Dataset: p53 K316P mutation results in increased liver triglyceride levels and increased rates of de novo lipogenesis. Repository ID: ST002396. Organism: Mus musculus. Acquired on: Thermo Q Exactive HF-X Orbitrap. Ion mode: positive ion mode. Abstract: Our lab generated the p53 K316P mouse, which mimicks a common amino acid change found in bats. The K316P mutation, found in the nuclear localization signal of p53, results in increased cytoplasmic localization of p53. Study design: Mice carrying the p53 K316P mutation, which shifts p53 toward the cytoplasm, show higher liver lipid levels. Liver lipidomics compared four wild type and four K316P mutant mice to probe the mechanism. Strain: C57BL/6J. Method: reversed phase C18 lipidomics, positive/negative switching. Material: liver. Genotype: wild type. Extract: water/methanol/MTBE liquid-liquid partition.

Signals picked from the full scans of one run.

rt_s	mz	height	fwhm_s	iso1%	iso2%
284	551.329	1.0e6	11	58	-
284	623.288	9.8e5	16	-	-
284	1279.610	8.3e5	7	-	-
284	592.345	7.3e5	13	-	-
284	223.205	7.1e5	13	-	-
284	574.484	6.4e5	31	-	-
284	1137.863	6.2e5	25	-	-
284	1022.371	5.8e5	19	-	-
286	546.353	2.4e7	16	30	6
286	1016.400	2.1e7	16	80	76
286	247.242	2.1e7	17	24	3
286	506.360	1.2e7	14	26	6
286	1069.716	6.5e6	7	65	14
286	226.216	5.9e6	16	18	-
286	562.327	5.5e6	14	36	-
286	1571.098	4.4e6	9	104	50
286	240.268	3.2e6	16	25	-
286	1101.652	2.1e6	7	-	-
286	624.295	1.8e6	16	-	-
286	1074.695	1.7e6	9	-	-
286	1593.078	1.3e6	6	-	-
286	396.256	1.3e6	26	-	-
286	1660.994	1.2e6	10	-	-
286	218.697	1.2e6	11	-	-
286	218.704	1.2e6	14	-	-
286	558.488	8.4e5	31	-	-
286	530.379	7.9e5	17	-	-
286	449.373	7.8e5	34	-	-
286	1052.765	7.3e5	27	-	-
286	920.688	6.9e5	34	-	-
286	1252.944	6.7e5	25	-	-
286	383.207	6.7e5	30	-	-
286	974.363	6.6e5	9	-	-
287	653.282	3.6e6	16	37	-
287	305.264	3.3e6	14	-	-
287	289.291	2.4e6	30	-	-
287	264.268	2.4e6	16	-	-
287	637.340	2.3e6	10	45	-
287	532.472	1.4e6	24	-	-
287	1073.749	1.3e6	11	60	-
287	366.232	1.2e6	29	-	-
287	663.475	1.0e6	14	-	-
287	774.594	9.0e5	19	-	-
287	423.231	7.6e5	13	-	-
287	433.379	7.3e5	31	-	-
287	205.195	7.3e5	16	-	-
287	1311.988	6.7e5	22	-	-
287	429.288	6.0e5	20	-	-
288	290.269	1.2e6	31	-	-
288	489.403	7.9e5	16	-	-
288	1194.904	7.2e5	42	-	-
290	550.386	8.3e6	16	30	8
290	588.459	1.8e6	46	35	-
290	459.356	1.3e6	13	-	-
291	329.167	1.1e6	16	-	-
291	730.566	7.8e5	23	-	-
291	742.606	6.7e5	33	-	-
293	768.623	1.7e6	25	52	-
293	320.256	6.4e5	34	-	-
293	766.610	5.8e5	26	57	-
294	298.274	6.5e5	27	-	-
296	611.476	1.9e6	16	44	-
296	589.493	1.4e6	104	-	-
297	756.622	8.9e5	35	-	-
298	482.324	2.1e7	16	26	6
298	617.523	1.4e7	16	37	8
298	341.305	5.6e6	16	24	-
298	615.507	5.5e6	70	31	-
298	504.306	3.2e6	13	27	-
298	526.289	1.6e6	13	20	-
298	636.517	1.4e6	14	-	-
298	614.474	1.3e6	32	-	-
298	310.310	1.2e6	17	-	-
298	464.314	9.7e5	12	49	-
298	963.642	9.6e5	7	-	-
298	633.492	9.5e5	24	-	-
298	461.264	8.2e5	12	-	-
298	754.607	8.1e5	41	-	-
298	587.477	6.5e5	20	-	-
298	536.244	6.2e5	14	-	-
300	296.295	2.6e6	16	21	-
300	629.487	2.5e6	46	40	-
300	308.295	2.0e6	16	23	-
300	613.491	1.4e6	57	-	-
300	437.194	7.4e5	18	-	-
300	291.268	7.2e5	13	-	-
300	1096.794	6.6e5	17	-	-
300	276.157	6.3e5	32	-	-
300	302.246	5.9e5	25	-	-
300	619.311	5.6e5	16	45	-
301	270.279	2.8e7	13	20	2
301	637.306	4.6e6	18	38	7
301	551.551	3.0e6	14	37	8
301	654.332	9.4e5	17	32	-
301	918.577	9.1e5	16	-	-
303	473.372	5.1e6	17	33	5
303	451.390	1.0e6	15	37	-
303	771.642	7.2e5	20	-	-
303	700.314	5.6e5	16	35	-
304	418.329	1.9e6	28	28	-
304	386.326	6.5e5	14	-	-
311	964.714	5.8e5	161	-	-
315	578.517	6.4e5	58	-	-
318	487.388	5.7e5	15	27	-
321	462.392	6.0e5	15	32	-
323	310.311	1.1e6	14	23	-
324	510.393	2.6e6	13	29	-
324	296.295	2.5e6	18	20	-
327	538.387	1.3e7	14	30	6
327	560.369	6.5e5	14	27	-
328	645.462	5.9e5	49	-	-
332	635.486	6.3e5	49	-	-
343	489.313	6.7e5	13	35	-
343	681.496	5.9e5	25	-	-
344	632.464	1.2e6	31	-	-
347	456.405	6.2e6	13	32	-
347	482.421	4.3e6	13	34	6
347	324.326	5.6e5	107	35	-
350	726.023	5.8e5	15	-	-
351	634.480	1.3e6	35	-	-
351	833.543	5.6e5	11	67	-
353	618.506	1.1e7	36	39	9
354	560.504	6.2e6	22	40	9
354	594.510	1.4e6	26	45	-
354	703.508	8.1e5	48	62	-
355	432.345	1.6e6	18	30	-
357	616.491	1.1e7	30	39	-
357	576.499	5.6e6	13	31	-
357	383.331	6.5e5	10	-	-
357	681.495	6.4e5	71	90	-
358	312.362	2.3e6	13	26	-
358	401.341	2.1e6	8	25	-
358	250.178	8.9e5	127	-	-
358	266.173	6.2e5	20	-	-
358	832.637	6.0e5	148	-	-
360	344.352	1.7e6	11	27	-
360	290.303	1.6e6	11	19	-
360	331.329	1.1e6	11	-	-
360	332.331	8.1e5	161	-	-
360	659.482	7.5e5	51	73	-
360	790.556	6.5e5	24	-	-
361	567.582	1.0e7	11	42	8
361	325.321	3.1e6	11	20	-
361	306.276	1.2e6	11	-	-
361	788.544	9.1e5	30	-	-
361	1520.812	6.2e5	6	-	-
361	876.664	5.7e5	131	-	-
362	593.598	2.6e6	11	48	12
362	332.292	8.0e5	11	-	-
362	1124.825	6.3e5	130	67	-
362	1256.903	5.7e5	29	60	-
364	391.284	2.6e6	12	26	-
364	316.318	8.6e5	11	32	-
364	1080.798	7.9e5	127	-	-
364	637.468	7.6e5	52	62	-
365	310.310	1.2e7	12	21	2
365	787.617	9.3e5	35	-	-
365	817.547	8.2e5	14	55	-
365	293.284	7.3e5	11	-	-
366	342.373	1.6e6	12	22	-
366	619.614	7.3e5	7	40	-
366	1212.878	5.8e5	51	64	-
368	552.402	3.4e7	12	32	6
368	413.266	1.6e7	11	27	4
368	574.384	1.9e6	11	27	-
368	454.293	7.0e5	11	35	-
368	615.457	6.2e5	56	65	-
368	478.389	5.7e5	11	-	-
369	429.240	1.5e6	11	31	-
369	578.418	1.5e6	14	44	-
369	725.521	5.8e5	49	42	-
370	1168.852	6.6e5	118	71	-
370	593.443	5.7e5	60	65	-
376	621.311	1.3e7	13	36	8
376	643.293	5.1e6	13	36	8
376	722.431	4.4e6	13	43	10
376	708.415	3.9e6	13	40	10
376	659.266	1.6e6	13	35	10
376	565.248	1.6e6	11	34	-
376	681.366	1.4e6	13	43	11
376	684.319	1.2e6	11	39	-
376	638.337	7.8e5	13	34	-
376	665.348	6.6e5	11	-	-
378	312.326	8.2e5	13	19	-
382	1036.773	8.7e5	134	54	-
382	597.497	7.4e5	37	-	-
383	336.326	1.0e6	14	-	-
383	298.311	8.1e5	18	25	-
386	992.747	8.5e5	106	-	-
387	618.528	2.5e6	17	23	-
387	446.361	2.1e6	23	29	-
387	633.496	6.0e5	17	39	-
389	948.719	8.7e5	126	-	-
395	904.693	9.5e5	174	-	-
397	480.278	2.0e6	14	27	-
397	462.268	1.0e6	14	29	-
397	782.498	5.8e5	14	45	30
398	473.319	8.5e5	10	34	-
400	352.358	2.7e6	12	26	-
400	860.667	7.7e5	108	52	-
401	955.570	8.6e5	12	74	34
401	934.639	6.7e5	9	63	-
405	816.641	6.9e5	113	48	-
406	901.729	1.0e6	7	-	-
406	927.742	6.8e5	8	-	-
408	838.477	2.0e6	11	53	24
408	538.424	1.8e6	9	31	-
408	822.503	1.3e6	11	59	-
408	566.419	7.8e5	11	39	-
408	772.615	6.4e5	107	48	-
409	874.785	2.5e7	8	54	-
409	872.771	2.1e7	8	59	-
409	575.504	1.2e7	8	41	-
409	898.785	1.2e7	8	60	-
409	900.800	9.9e6	8	57	-
409	601.519	9.6e6	8	42	-
409	577.520	8.5e6	8	38	9
409	896.770	8.1e6	8	59	-
409	599.505	6.7e6	8	8	-
409	603.535	5.7e6	8	40	17
409	922.785	4.9e6	8	57	-
409	369.429	4.9e6	150	14	-
409	920.770	4.7e6	8	60	-
409	870.755	4.4e6	8	61	-
409	848.770	4.1e6	8	58	-
409	806.570	4.0e6	5	-	-
409	879.741	3.9e6	8	56	-
409	924.800	3.7e6	9	-	-
409	758.569	3.6e6	5	49	29
409	877.726	2.9e6	8	65	-
409	846.755	2.6e6	8	59	-
409	894.755	2.1e6	11	-	-
409	573.488	1.8e6	8	40	-
409	903.742	1.8e6	8	61	-
409	786.600	1.7e6	5	-	-
409	905.757	1.6e6	8	60	-
409	855.743	1.4e6	8	-	-
409	944.770	1.4e6	8	59	-
409	524.372	1.3e6	5	-	-
409	551.504	1.3e6	8	-	-
409	895.714	1.0e6	8	-	-
409	627.535	1.0e6	8	-	-
409	853.727	1.0e6	9	-	-
409	907.772	9.9e5	9	-	-
409	549.488	9.1e5	8	45	-
409	623.504	8.1e5	11	-	-
409	625.519	7.5e5	11	-	-
409	929.759	6.3e5	9	-	-
409	630.618	6.2e5	8	49	-
409	496.341	6.0e5	5	-	-
409	949.723	5.8e5	114	-	-
413	823.568	8.8e5	19	-	-
413	728.589	5.8e5	98	-	-
417	460.415	7.6e5	11	31	-
419	820.550	1.1e6	14	41	-
420	368.425	1.9e7	150	-	-
420	822.482	1.8e7	10	58	20
420	219.174	1.0e7	10	14	-
420	801.553	9.2e6	10	54	15
420	806.508	3.3e6	10	54	13
420	203.143	2.0e6	10	13	-
420	798.564	1.7e6	11	50	-
420	828.563	1.4e6	10	51	18
420	784.526	6.5e5	8	51	-
420	335.258	6.0e5	11	-	-
421	411.345	8.2e5	9	29	-
421	772.654	5.8e5	15	60	-
421	510.453	5.7e5	9	40	-
423	460.376	1.7e6	22	26	-
423	484.436	1.5e6	11	30	-
423	546.450	1.1e6	19	40	-
425	354.409	6.5e6	12	23	3
429	774.564	1.9e6	21	43	-
431	772.549	1.5e6	10	44	-
434	340.394	8.0e6	13	27	-
435	385.274	2.9e7	11	29	4
435	889.499	1.1e7	11	57	17
435	884.544	8.5e6	10	58	19
435	867.517	7.7e6	11	57	18
435	911.481	4.8e6	11	55	16
435	849.507	1.6e6	10	56	19
435	905.471	1.6e6	10	61	27
435	695.503	1.1e6	9	54	-
435	927.455	1.0e6	11	50	-
435	1777.990	7.3e5	7	104	67
435	1756.010	5.8e5	6	102	-
436	816.575	1.9e6	11	40	26
436	840.575	1.4e6	10	49	-
436	805.557	5.7e5	11	-	-
439	590.475	8.2e5	14	36	-
439	756.554	7.3e5	10	50	-
441	326.378	2.0e6	13	23	-
441	804.554	1.1e6	10	-	-
441	487.231	8.8e5	10	-	-
441	531.258	7.3e5	11	28	-
442	338.342	2.1e7	10	26	3
442	606.449	3.0e6	10	36	9
442	675.677	2.4e6	10	56	11
442	360.324	2.1e6	7	21	-
442	321.315	1.5e6	11	27	-
442	493.350	1.3e6	20	-	-
442	344.350	1.0e6	7	-	-
442	602.416	1.0e6	10	31	-
442	266.173	7.8e5	14	-	-
442	617.492	7.3e5	18	-	-
442	488.395	6.5e5	18	-	-
442	419.316	6.1e5	44	-	-
442	572.466	6.0e5	33	-	-
442	781.558	6.0e5	17	-	-
444	580.434	1.0e7	11	33	7
444	370.405	5.4e6	10	26	-
444	441.298	2.1e6	81	28	-
445	455.313	6.7e5	92	-	-
446	425.360	9.3e5	10	-	-
447	874.785	7.9e6	11	55	-
447	872.771	6.9e6	8	62	-
447	575.504	5.9e6	8	43	-
447	601.520	4.5e6	7	43	-
447	577.519	3.7e6	8	-	-
447	898.785	3.6e6	8	63	-
447	599.506	3.5e6	11	-	-
447	900.801	2.9e6	13	63	-
447	603.535	2.5e6	11	46	-
447	879.741	2.5e6	7	56	-
447	896.771	2.4e6	8	63	-
447	772.549	2.0e6	10	50	-
447	877.726	1.8e6	13	57	-
447	637.306	1.7e6	8	44	-
447	922.785	1.6e6	8	52	-
447	920.770	1.6e6	8	58	-
447	848.770	1.4e6	13	-	-
447	780.554	1.3e6	20	-	-
447	524.371	1.3e6	7	-	-
447	903.744	1.2e6	7	52	-
447	573.489	1.1e6	8	-	-
447	924.800	9.6e5	8	72	-
447	905.757	8.7e5	13	78	-
447	895.715	8.1e5	17	-	-
447	800.579	8.0e5	14	33	-
447	623.503	7.5e5	7	-	-
447	850.784	7.4e5	23	64	-
447	855.743	6.9e5	10	85	-
447	853.727	6.4e5	10	-	-
447	814.558	6.2e5	15	-	-
447	625.519	6.1e5	8	-	-
447	946.785	6.1e5	13	-	-
449	758.569	2.3e7	7	48	23
449	782.569	7.2e6	7	50	-
449	786.600	5.4e6	8	50	27
449	806.570	5.3e6	7	54	-
449	810.600	5.0e6	9	52	-
449	784.584	4.0e6	10	46	-
449	312.326	3.7e6	15	22	-
449	361.274	2.6e6	10	24	-
449	865.499	2.0e6	11	62	-
449	860.545	1.5e6	10	49	-
449	627.534	1.2e6	8	44	-
449	496.340	1.2e6	7	-	-
449	887.482	1.1e6	10	51	-
449	846.755	9.4e5	8	65	-
449	894.756	6.9e5	10	-	-
449	844.516	6.6e5	11	-	-
450	870.756	1.6e6	8	64	-
450	764.523	8.6e5	7	-	-
450	416.215	6.0e5	4	-	-
453	387.290	1.4e6	10	31	-
453	891.515	9.5e5	9	49	-
453	886.560	6.4e5	10	66	-
453	869.534	6.1e5	9	40	-
455	822.565	6.8e6	10	51	-
455	826.539	5.5e6	9	48	13
455	901.727	7.6e5	16	-	-
455	844.549	7.1e5	9	-	-
458	480.278	1.6e6	10	31	-
458	462.267	9.1e5	10	-	-
458	421.379	5.7e5	20	-	-
459	385.274	1.4e7	10	29	4
459	337.274	1.4e7	10	22	3
459	841.499	1.1e7	9	47	16
459	819.517	6.4e6	10	44	15
459	836.544	6.3e6	10	49	17
459	863.481	4.7e6	10	53	-
459	857.472	1.5e6	9	54	-
459	801.505	1.5e6	7	-	-
459	726.612	1.4e6	13	42	-
459	647.504	1.4e6	10	55	-
459	879.455	8.8e5	10	48	-
459	1681.992	8.2e5	7	95	51
459	873.436	6.2e5	9	-	-
459	503.372	6.1e5	9	-	-
459	1660.013	5.9e5	7	149	-
461	819.766	7.3e5	12	64	-
461	770.533	6.1e5	10	-	-
462	1016.552	7.1e6	9	81	30
462	1030.568	5.1e6	9	85	30
462	987.500	3.6e6	9	94	40
462	740.628	2.3e6	19	46	-
462	435.395	1.9e6	25	31	-
462	738.612	1.2e6	16	39	-
462	973.485	1.2e6	9	97	36
